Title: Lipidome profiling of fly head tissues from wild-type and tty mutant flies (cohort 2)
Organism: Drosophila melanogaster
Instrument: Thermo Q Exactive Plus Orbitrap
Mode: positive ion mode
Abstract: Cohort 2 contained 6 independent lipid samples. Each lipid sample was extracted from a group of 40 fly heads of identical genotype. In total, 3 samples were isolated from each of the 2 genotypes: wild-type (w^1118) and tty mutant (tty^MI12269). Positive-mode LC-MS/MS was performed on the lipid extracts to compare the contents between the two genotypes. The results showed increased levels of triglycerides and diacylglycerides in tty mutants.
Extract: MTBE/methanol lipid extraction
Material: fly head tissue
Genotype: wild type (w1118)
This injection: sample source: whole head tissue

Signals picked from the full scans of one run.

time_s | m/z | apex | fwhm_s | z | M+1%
597 | 470.314 | 1.2e5 | 19 | - | -
597 | 393.333 | 5.8e5 | 10 | 1 | 23
597 | 350.326 | 3.5e5 | 15 | - | -
597 | 369.222 | 2.7e5 | 12 | 1 | 25
597 | 717.486 | 1.9e5 | 16 | - | -
597 | 352.344 | 1.6e5 | 17 | - | -
597 | 371.351 | 1.4e5 | 10 | - | -
597 | 686.468 | 1.2e5 | 9 | - | -
599 | 353.341 | 1.8e5 | 15 | 1 | 31
599 | 421.271 | 2.8e5 | 32 | - | -
599 | 620.088 | 1.5e5 | 5 | - | -
600 | 506.324 | 2.4e5 | 11 | - | -
601 | 920.615 | 2.3e5 | 12 | 2 | 63
601 | 497.424 | 1.3e5 | 17 | - | -
601 | 605.079 | 1.2e5 | 12 | - | -
601 | 484.277 | 1.6e5 | 12 | - | -
602 | 541.334 | 2.0e5 | 11 | 1 | 33
602 | 363.250 | 1.9e5 | 10 | 1 | 22
602 | 619.754 | 1.2e5 | 7 | - | -
602 | 496.420 | 4.0e5 | 17 | - | -
602 | 898.601 | 2.1e5 | 13 | 2 | 109
602 | 686.357 | 1.4e5 | 12 | - | -
602 | 391.318 | 1.2e5 | 12 | - | -
603 | 695.473 | 1.9e5 | 10 | 2 | 77
604 | 317.268 | 8.0e5 | 18 | - | -
604 | 454.389 | 1.6e5 | 14 | - | -
604 | 756.436 | 1.4e5 | 12 | - | -
604 | 673.460 | 1.4e5 | 15 | 2 | 71
604 | 451.318 | 1.2e5 | 13 | - | -
605 | 754.530 | 1.5e5 | 13 | - | -
605 | 334.295 | 3.8e5 | 17 | 1 | 20
605 | 876.588 | 3.2e5 | 12 | 2 | 82
606 | 651.447 | 1.2e5 | 11 | 2 | 72
607 | 318.272 | 1.4e5 | 18 | - | -
607 | 877.591 | 1.5e5 | 13 | - | -
608 | 369.161 | 5.0e5 | 8 | 1 | 24
609 | 682.362 | 9.3e5 | 12 | 1 | 35
609 | 417.302 | 3.4e5 | 10 | 1 | 38
609 | 457.349 | 1.8e5 | 16 | - | -
609 | 368.153 | 1.6e5 | 9 | - | -
609 | 542.420 | 1.4e5 | 9 | 1 | 30
609 | 741.289 | 1.3e5 | 11 | - | -
609 | 463.281 | 1.2e5 | 10 | - | -
609 | 854.575 | 4.1e5 | 16 | - | -
609 | 352.179 | 3.7e5 | 11 | 1 | 27
610 | 322.271 | 2.0e5 | 10 | - | -
611 | 855.077 | 3.7e5 | 15 | 2 | 55
611 | 467.313 | 2.9e5 | 16 | 1 | 37
611 | 441.300 | 2.4e5 | 14 | - | -
611 | 409.309 | 2.3e5 | 15 | 1 | 38
611 | 710.394 | 2.0e5 | 10 | - | -
611 | 348.232 | 1.3e5 | 9 | 1 | 38
611 | 670.509 | 1.3e5 | 10 | 1 | 48
611 | 300.289 | 1.2e5 | 12 | - | -
611 | 306.300 | 1.2e5 | 17 | - | -
611 | 833.064 | 4.0e5 | 14 | - | -
611 | 1014.567 | 3.3e5 | 10 | 1 | 42
611 | 528.404 | 2.3e5 | 10 | 1 | 40
612 | 590.403 | 1.3e5 | 10 | - | -
613 | 459.269 | 4.6e5 | 11 | - | -
613 | 697.362 | 1.7e5 | 13 | - | -
613 | 903.377 | 9.4e5 | 14 | - | -
613 | 427.320 | 8.0e5 | 12 | - | -
613 | 400.342 | 6.5e5 | 12 | 1 | 27
613 | 1013.563 | 5.9e5 | 9 | - | -
613 | 832.562 | 5.1e5 | 11 | 1 | 50
613 | 452.394 | 4.3e5 | 16 | - | -
613 | 905.384 | 1.8e5 | 13 | - | -
613 | 386.326 | 1.4e5 | 10 | 1 | 27
613 | 852.353 | 1.3e5 | 11 | 1 | 63
613 | 398.307 | 1.2e5 | 10 | - | -
614 | 403.262 | 2.0e5 | 12 | - | -
614 | 921.408 | 2.6e5 | 12 | 1 | 39
614 | 460.272 | 1.2e5 | 12 | - | -
615 | 904.381 | 5.5e5 | 14 | - | -
615 | 811.050 | 5.3e5 | 11 | 1 | 21
615 | 374.317 | 4.2e5 | 12 | - | -
615 | 428.324 | 2.9e5 | 11 | - | -
615 | 626.483 | 1.2e5 | 11 | - | -
615 | 415.335 | 1.5e5 | 13 | - | -
615 | 453.252 | 1.2e5 | 10 | - | -
616 | 810.549 | 5.1e5 | 15 | 1 | 41
617 | 920.404 | 5.0e5 | 13 | - | -
617 | 467.332 | 2.7e5 | 18 | - | -
617 | 925.360 | 1.7e5 | 13 | - | -
618 | 488.310 | 1.5e5 | 17 | 1 | 35
618 | 481.293 | 1.5e5 | 18 | - | -
618 | 466.329 | 9.8e5 | 18 | - | -
618 | 447.284 | 3.1e5 | 25 | - | -
618 | 789.539 | 2.6e5 | 14 | - | -
618 | 393.260 | 2.0e5 | 12 | 1 | 22
618 | 691.312 | 1.5e5 | 16 | - | -
619 | 554.345 | 3.7e5 | 15 | - | -
619 | 813.027 | 1.2e5 | 15 | 2 | 77
619 | 788.536 | 6.3e5 | 13 | 2 | 77
619 | 628.355 | 3.3e5 | 12 | 1 | 38
620 | 430.258 | 3.4e5 | 66 | - | -
620 | 392.352 | 2.4e5 | 12 | 1 | 29
620 | 669.331 | 1.8e5 | 12 | 1 | 35
620 | 527.379 | 1.6e5 | 13 | - | -
620 | 357.383 | 1.5e5 | 10 | 1 | 21
620 | 439.318 | 1.4e5 | 20 | - | -
620 | 773.512 | 1.2e5 | 9 | 2 | 114
621 | 343.284 | 2.8e5 | 12 | 1 | 27
621 | 366.269 | 2.5e5 | 12 | - | -
621 | 306.250 | 1.6e5 | 13 | - | -
622 | 305.247 | 6.8e5 | 14 | - | -
622 | 766.522 | 5.9e5 | 13 | 2 | 86
622 | 408.368 | 3.8e5 | 16 | 1 | 30
622 | 360.310 | 2.9e5 | 12 | 1 | 27
622 | 504.460 | 2.5e5 | 15 | - | -
622 | 505.472 | 1.9e5 | 14 | - | -
622 | 413.323 | 1.8e5 | 15 | - | -
622 | 619.918 | 1.3e5 | 42 | - | -
623 | 365.266 | 1.0e6 | 12 | - | -
623 | 1029.585 | 1.2e5 | 11 | - | -
623 | 608.290 | 3.0e5 | 12 | - | -
623 | 381.239 | 1.2e5 | 9 | - | -
624 | 562.326 | 6.5e5 | 8 | 1 | 30
624 | 583.444 | 1.8e5 | 11 | 1 | 27
624 | 554.389 | 1.3e5 | 4 | 2 | 52
624 | 1027.669 | 1.2e5 | 5 | 1 | 46
624 | 454.329 | 1.0e6 | 11 | - | -
624 | 503.456 | 8.7e5 | 16 | - | -
624 | 464.313 | 7.0e5 | 10 | - | -
624 | 985.622 | 4.9e5 | 9 | - | -
624 | 341.305 | 4.8e5 | 16 | - | -
624 | 520.279 | 4.6e5 | 11 | 1 | 32
624 | 369.297 | 2.4e5 | 17 | - | -
624 | 564.314 | 1.9e5 | 10 | - | -
624 | 582.457 | 1.9e5 | 11 | - | -
624 | 442.389 | 1.6e5 | 14 | - | -
624 | 394.344 | 1.6e5 | 11 | - | -
625 | 744.509 | 4.5e5 | 16 | 1 | 40
625 | 580.291 | 3.4e5 | 9 | 1 | 32
625 | 1007.604 | 2.6e5 | 9 | 1 | 57
625 | 348.287 | 1.7e5 | 14 | - | -
625 | 602.273 | 1.3e5 | 11 | - | -
625 | 476.312 | 1.3e5 | 14 | - | -
625 | 777.937 | 1.2e5 | 3 | 2 | 79
625 | 501.297 | 1.2e5 | 10 | - | -
627 | 745.011 | 4.3e5 | 12 | - | -
627 | 375.304 | 3.1e5 | 12 | 1 | 31
627 | 455.332 | 2.4e5 | 13 | - | -
627 | 986.626 | 2.3e5 | 9 | - | -
627 | 465.316 | 1.8e5 | 9 | - | -
627 | 569.428 | 1.7e5 | 13 | 1 | 36
627 | 355.183 | 1.6e5 | 9 | - | -
627 | 329.221 | 1.3e5 | 11 | - | -
627 | 326.305 | 1.3e5 | 15 | - | -
628 | 327.229 | 3.5e5 | 14 | - | -
628 | 572.368 | 1.7e5 | 11 | 1 | 43
629 | 722.496 | 3.9e5 | 13 | 2 | 76
629 | 538.431 | 2.1e5 | 12 | 1 | 35
630 | 527.291 | 4.3e5 | 16 | - | -
630 | 451.318 | 4.0e5 | 12 | - | -
630 | 563.348 | 3.2e5 | 10 | 1 | 30
630 | 550.386 | 2.6e5 | 13 | 1 | 33
630 | 407.294 | 1.4e5 | 8 | - | -
631 | 826.493 | 1.8e5 | 8 | 1 | 40
631 | 393.315 | 1.4e5 | 18 | - | -
631 | 417.154 | 1.2e5 | 10 | - | -
632 | 465.207 | 2.2e5 | 21 | 1 | 25
632 | 699.387 | 1.8e5 | 8 | - | -
632 | 705.404 | 1.6e5 | 9 | - | -
632 | 541.367 | 1.3e5 | 9 | - | -
632 | 926.523 | 1.3e5 | 22 | - | -
632 | 684.413 | 1.2e5 | 10 | - | -
632 | 623.401 | 9.3e5 | 9 | 1 | 42
632 | 653.472 | 6.1e5 | 6 | 1 | 39
632 | 339.169 | 5.8e5 | 14 | 1 | 21
632 | 617.384 | 2.5e5 | 8 | 1 | 52
632 | 494.405 | 2.1e5 | 12 | - | -
632 | 353.230 | 1.5e5 | 13 | - | -
632 | 595.402 | 1.2e5 | 7 | - | -
632 | 335.151 | 1.2e5 | 12 | - | -
633 | 333.151 | 3.6e5 | 10 | - | -
633 | 700.483 | 2.9e5 | 14 | 2 | 77
633 | 325.213 | 2.1e5 | 13 | 1 | 27
633 | 443.261 | 1.3e5 | 13 | - | -
633 | 399.182 | 6.9e5 | 13 | 1 | 24
633 | 377.199 | 3.9e5 | 11 | 1 | 23
633 | 379.262 | 3.2e5 | 11 | 1 | 26
633 | 406.202 | 2.9e5 | 12 | - | -
633 | 411.325 | 2.7e5 | 13 | 1 | 38
633 | 303.220 | 2.7e5 | 10 | - | -
633 | 319.185 | 2.7e5 | 13 | 1 | 18
633 | 481.185 | 2.3e5 | 11 | 1 | 25
633 | 683.542 | 2.3e5 | 8 | 1 | 45
633 | 452.321 | 1.4e5 | 14 | - | -
634 | 317.179 | 4.9e5 | 11 | 1 | 20
634 | 376.342 | 3.5e5 | 11 | 1 | 25
634 | 435.269 | 3.2e5 | 15 | 1 | 29
634 | 683.410 | 2.6e5 | 9 | - | -
634 | 487.201 | 2.3e5 | 13 | 1 | 35
634 | 415.154 | 2.2e5 | 12 | 1 | 34
634 | 371.219 | 1.7e5 | 12 | - | -
634 | 367.202 | 1.2e5 | 8 | - | -
634 | 304.261 | 9.3e5 | 12 | - | -
634 | 396.334 | 6.0e5 | 13 | - | -
634 | 465.297 | 1.6e5 | 17 | - | -
634 | 320.258 | 1.5e5 | 11 | - | -
636 | 355.272 | 5.1e5 | 11 | 1 | 8
636 | 499.360 | 1.2e5 | 8 | - | -
636 | 318.191 | 6.2e5 | 15 | 1 | 10
636 | 377.320 | 5.5e5 | 11 | 1 | 34
636 | 370.243 | 3.4e5 | 12 | - | -
636 | 349.237 | 2.4e5 | 14 | - | -
636 | 305.264 | 1.9e5 | 12 | - | -
636 | 333.291 | 1.5e5 | 11 | - | -
636 | 443.315 | 1.3e5 | 18 | 1 | 38
637 | 678.470 | 2.0e5 | 13 | 2 | 72
637 | 530.321 | 2.7e5 | 11 | - | -
637 | 934.630 | 1.3e5 | 18 | 2 | 107
637 | 914.640 | 1.3e5 | 13 | 1 | 51
638 | 305.247 | 1.3e5 | 4 | - | -
639 | 450.378 | 2.1e5 | 11 | - | -
639 | 912.617 | 1.7e5 | 11 | 1 | 61
640 | 325.271 | 4.2e5 | 12 | - | -
640 | 318.938 | 1.3e5 | 13 | - | -
641 | 913.119 | 1.6e5 | 12 | 2 | 65
641 | 599.402 | 3.3e5 | 6 | 1 | 41
642 | 303.289 | 2.4e5 | 12 | - | -
642 | 577.420 | 2.3e5 | 7 | 1 | 38
642 | 343.284 | 3.1e5 | 11 | 1 | 23
642 | 656.457 | 1.3e5 | 17 | - | -
643 | 365.266 | 8.1e5 | 12 | - | -
643 | 300.199 | 3.8e5 | 9 | - | -
643 | 315.169 | 3.1e5 | 9 | 1 | 22
643 | 890.604 | 2.5e5 | 13 | - | -
643 | 347.258 | 1.9e5 | 9 | - | -
643 | 419.261 | 1.6e5 | 8 | - | -
644 | 353.200 | 3.0e5 | 9 | - | -
644 | 375.182 | 4.9e5 | 8 | 1 | 19
644 | 463.201 | 2.7e5 | 7 | - | -
644 | 679.487 | 1.9e5 | 5 | - | -
644 | 870.614 | 1.4e5 | 9 | - | -
644 | 320.316 | 1.4e5 | 13 | - | -
644 | 441.207 | 1.3e5 | 10 | 1 | 32
644 | 891.607 | 1.2e5 | 15 | - | -
645 | 381.370 | 5.0e5 | 11 | - | -
645 | 364.343 | 3.6e5 | 11 | - | -
645 | 655.488 | 3.1e5 | 5 | - | -
645 | 575.402 | 3.1e5 | 7 | 1 | 35
645 | 553.420 | 2.6e5 | 7 | - | -
645 | 429.336 | 2.2e5 | 12 | - | -
645 | 452.870 | 2.1e5 | 26 | - | -
645 | 457.184 | 2.1e5 | 10 | - | -
645 | 366.269 | 1.8e5 | 11 | - | -
645 | 391.154 | 1.7e5 | 8 | - | -
645 | 891.105 | 2.7e5 | 12 | 1 | 23
646 | 461.284 | 8.7e5 | 7 | 1 | 26
646 | 405.278 | 5.4e5 | 9 | - | -
646 | 868.590 | 3.0e5 | 14 | 2 | 102
646 | 826.587 | 1.7e5 | 12 | - | -
646 | 656.491 | 1.3e5 | 7 | - | -
646 | 382.373 | 1.2e5 | 9 | - | -
646 | 404.281 | 1.2e5 | 10 | - | -
647 | 402.357 | 8.6e5 | 11 | 1 | 28
647 | 517.472 | 3.2e5 | 15 | 1 | 43
647 | 366.139 | 2.1e5 | 53 | - | -
647 | 436.305 | 1.9e5 | 11 | - | -
647 | 400.322 | 1.9e5 | 10 | - | -
647 | 388.341 | 2.0e5 | 10 | - | -
648 | 406.352 | 1.8e5 | 11 | 1 | 25
648 | 402.299 | 1.2e5 | 8 | - | -
648 | 359.306 | 2.4e5 | 9 | - | -
648 | 572.317 | 1.5e5 | 13 | - | -
648 | 458.287 | 1.3e5 | 8 | - | -
649 | 411.308 | 3.3e5 | 10 | - | -
649 | 1001.627 | 2.3e5 | 14 | - | -
649 | 847.580 | 1.9e5 | 7 | - | -
649 | 478.386 | 1.3e5 | 11 | - | -
649 | 423.288 | 1.3e5 | 10 | - | -
649 | 385.319 | 1.2e5 | 11 | - | -
649 | 735.573 | 5.9e5 | 7 | - | -
649 | 569.465 | 4.4e5 | 14 | - | -
650 | 958.165 | 7.5e5 | 8 | - | -
650 | 544.337 | 4.5e5 | 11 | 1 | 33
650 | 508.297 | 1.8e5 | 8 | - | -
650 | 742.968 | 1.5e5 | 10 | 2 | 85
650 | 1192.835 | 1.4e5 | 7 | - | -
650 | 731.977 | 1.4e5 | 9 | 1 | 60
650 | 991.136 | 1.3e5 | 10 | - | -
650 | 528.282 | 1.2e5 | 19 | - | -
650 | 450.334 | 1.1e6 | 12 | 1 | 29
650 | 555.449 | 7.0e5 | 13 | 1 | 29
650 | 968.654 | 4.0e5 | 8 | 2 | 114
650 | 550.334 | 4.0e5 | 10 | 1 | 43
650 | 487.317 | 3.6e5 | 9 | 2 | 57
650 | 1191.331 | 3.2e5 | 5 | 1 | 68
650 | 946.671 | 2.2e5 | 7 | 2 | 145
650 | 479.329 | 2.1e5 | 7 | - | -
650 | 567.315 | 1.8e5 | 10 | - | -
650 | 483.255 | 1.7e5 | 14 | - | -
651 | 736.577 | 2.4e5 | 8 | 1 | 32
651 | 397.253 | 2.4e5 | 13 | - | -
651 | 899.503 | 1.9e5 | 22 | - | -
651 | 468.666 | 1.6e5 | 11 | - | -
651 | 713.499 | 1.4e5 | 3 | - | -
651 | 976.637 | 1.3e5 | 5 | 2 | 98
651 | 965.646 | 1.3e5 | 5 | 2 | 123
651 | 746.478 | 3.1e5 | 12 | 2 | 52
651 | 327.289 | 1.6e5 | 11 | - | -
651 | 383.255 | 1.5e5 | 9 | - | -
651 | 990.635 | 1.3e5 | 6 | 1 | 51
652 | 396.259 | 7.0e5 | 13 | - | -
652 | 734.986 | 6.3e5 | 12 | 2 | 73
652 | 542.321 | 3.4e5 | 11 | 1 | 29
652 | 1191.833 | 2.6e5 | 7 | - | -
652 | 547.356 | 2.4e5 | 10 | - | -
652 | 588.294 | 1.8e5 | 12 | 1 | 46
652 | 468.022 | 1.6e5 | 9 | - | -
652 | 959.167 | 1.6e5 | 5 | 2 | 162
652 | 720.985 | 1.4e5 | 5 | 2 | 79
652 | 591.946 | 1.3e5 | 12 | - | -
652 | 848.082 | 1.2e5 | 4 | - | -
652 | 937.687 | 6.1e5 | 9 | 1 | 29
652 | 566.312 | 5.9e5 | 11 | - | -
652 | 345.299 | 3.9e5 | 16 | - | -
652 | 846.577 | 3.9e5 | 12 | 2 | 103
652 | 824.564 | 3.8e5 | 15 | 2 | 97
652 | 518.321 | 3.7e5 | 11 | 1 | 28
652 | 539.348 | 2.8e5 | 8 | - | -
652 | 493.335 | 2.0e5 | 9 | - | -
653 | 979.645 | 6.7e5 | 11 | 1 | 46
653 | 368.285 | 3.8e5 | 13 | - | -
653 | 756.967 | 2.3e5 | 11 | 1 | 51
653 | 582.284 | 2.0e5 | 10 | - | -
653 | 598.939 | 1.9e5 | 101 | - | -
653 | 570.468 | 1.8e5 | 7 | - | -
653 | 479.829 | 1.7e5 | 6 | - | -
653 | 468.026 | 1.3e5 | 4 | - | -
654 | 368.425 | 2.6e5 | 13 | - | -
654 | 397.346 | 2.1e5 | 11 | - | -
654 | 732.478 | 1.4e5 | 7 | - | -
654 | 429.261 | 1.7e5 | 4 | - | -
654 | 809.541 | 1.3e5 | 10 | - | -
655 | 745.977 | 4.2e5 | 11 | - | -
655 | 594.311 | 3.6e5 | 13 | 1 | 33
655 | 723.995 | 2.6e5 | 8 | 2 | 73
655 | 364.233 | 1.9e5 | 11 | - | -
655 | 540.351 | 1.5e5 | 8 | - | -
655 | 399.177 | 1.5e5 | 32 | - | -
655 | 411.250 | 1.5e5 | 6 | - | -
655 | 826.069 | 1.4e5 | 4 | - | -
655 | 743.417 | 1.1e5 | 9 | - | -
655 | 362.326 | 2.7e5 | 15 | - | -
655 | 980.146 | 2.1e5 | 9 | - | -
655 | 383.313 | 1.4e5 | 8 | - | -
655 | 782.561 | 1.3e5 | 12 | 1 | 45
656 | 802.551 | 4.1e5 | 12 | 2 | 92
656 | 523.360 | 2.2e5 | 15 | - | -
656 | 473.429 | 1.7e5 | 6 | - | -
656 | 482.420 | 1.6e5 | 10 | - | -
657 | 757.469 | 2.1e5 | 12 | - | -
657 | 379.335 | 1.7e5 | 22 | - | -
658 | 681.503 | 3.1e5 | 4 | 1 | 36
658 | 803.554 | 2.1e5 | 12 | - | -
658 | 484.302 | 2.0e5 | 9 | - | -
658 | 424.262 | 1.7e5 | 6 | - | -
659 | 355.284 | 4.3e5 | 13 | 1 | 26
659 | 494.360 | 4.2e5 | 13 | - | -
659 | 814.530 | 3.1e5 | 9 | 1 | 43
659 | 462.322 | 2.7e5 | 10 | 1 | 36
660 | 390.321 | 2.5e5 | 14 | - | -
660 | 327.228 | 1.5e5 | 12 | - | -
660 | 663.419 | 1.3e5 | 6 | 2 | 66
660 | 781.040 | 3.2e5 | 12 | 2 | 49
660 | 639.388 | 1.5e5 | 13 | - | -
660 | 786.531 | 1.4e5 | 8 | - | -
661 | 543.382 | 1.6e5 | 10 | 1 | 44
662 | 621.415 | 5.4e5 | 13 | - | -
662 | 780.538 | 3.6e5 | 13 | - | -
662 | 423.188 | 1.7e5 | 15 | - | -
662 | 339.162 | 1.2e5 | 12 | - | -
662 | 327.218 | 4.8e5 | 14 | - | -
662 | 335.166 | 4.7e5 | 12 | 1 | 21
662 | 319.194 | 4.6e5 | 13 | - | -
662 | 599.434 | 4.6e5 | 11 | 1 | 42
662 | 565.364 | 3.6e5 | 11 | - | -
662 | 323.255 | 2.2e5 | 13 | - | -
662 | 395.188 | 1.6e5 | 13 | - | -
662 | 621.425 | 1.5e5 | 11 | 1 | 57
662 | 328.320 | 1.3e5 | 12 | - | -
663 | 449.302 | 2.5e5 | 12 | 1 | 46
663 | 363.274 | 1.8e5 | 12 | - | -
663 | 685.425 | 1.6e5 | 16 | - | -
664 | 709.436 | 4.3e5 | 13 | 1 | 43
664 | 342.188 | 3.1e5 | 13 | - | -
664 | 402.200 | 2.7e5 | 15 | - | -
664 | 419.170 | 2.2e5 | 15 | 1 | 22
664 | 350.302 | 2.0e5 | 10 | - | -
664 | 385.219 | 1.7e5 | 15 | - | -
664 | 533.504 | 1.6e5 | 9 | - | -
664 | 929.654 | 1.4e5 | 12 | 1 | 74
664 | 343.183 | 1.3e5 | 11 | - | -
664 | 337.204 | 1.3e5 | 11 | - | -
664 | 759.027 | 2.3e5 | 15 | 2 | 52
664 | 369.218 | 1.4e5 | 15 | - | -
